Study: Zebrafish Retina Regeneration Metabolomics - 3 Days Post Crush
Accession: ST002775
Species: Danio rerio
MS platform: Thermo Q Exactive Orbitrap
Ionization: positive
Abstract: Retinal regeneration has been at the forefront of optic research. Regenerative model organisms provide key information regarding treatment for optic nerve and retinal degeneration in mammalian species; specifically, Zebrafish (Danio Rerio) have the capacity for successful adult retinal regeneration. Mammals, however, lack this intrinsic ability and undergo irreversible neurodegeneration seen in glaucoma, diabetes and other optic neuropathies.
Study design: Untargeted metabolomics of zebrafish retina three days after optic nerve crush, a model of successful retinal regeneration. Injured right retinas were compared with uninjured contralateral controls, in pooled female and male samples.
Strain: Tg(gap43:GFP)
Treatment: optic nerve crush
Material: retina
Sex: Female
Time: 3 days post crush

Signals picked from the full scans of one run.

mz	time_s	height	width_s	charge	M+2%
274.990	435	2.4e5	6	-	-
164.930	435	1.7e5	9	-	-
192.032	435	1.6e5	15	-	-
184.985	435	1.5e5	22	-	-
258.662	435	1.5e5	6	-	-
142.948	436	1.1e6	12	-	-
235.092	436	9.6e5	4	-	-
187.071	436	6.1e5	5	-	-
252.108	436	5.2e5	6	-	-
262.907	436	3.7e5	10	-	-
86.097	437	3.1e5	3	-	-
191.066	437	2.7e5	4	-	-
400.050	438	8.4e5	5	-	-
336.087	438	5.6e5	7	-	-
146.980	438	3.9e5	12	-	-
606.157	438	2.0e5	4	-	-
628.139	438	1.9e5	4	-	-
259.107	439	2.5e6	6	-	-
86.097	439	6.7e5	5	-	-
71.073	439	6.4e5	4	-	-
537.194	439	6.0e5	4	-	-
296.066	439	5.8e5	4	-	-
166.062	439	2.5e5	5	-	-
241.048	439	2.1e5	7	-	-
221.018	439	2.0e5	4	-	-
243.026	440	3.3e6	5	-	-
260.052	440	6.4e5	3	-	-
71.073	440	1.9e5	7	-	-
258.221	442	2.3e5	7	-	-
218.186	442	2.1e5	8	-	-
258.000	442	2.0e5	6	-	-
258.087	442	1.5e5	7	-	-
248.113	443	1.6e6	6	1	11
255.176	443	1.4e6	6	-	-
505.176	443	9.4e5	9	1	-
697.251	443	5.6e5	5	1	-
175.071	443	3.5e5	5	-	-
411.144	443	2.2e5	6	-	-
270.110	443	2.2e5	5	-	-
343.123	443	2.0e5	9	-	-
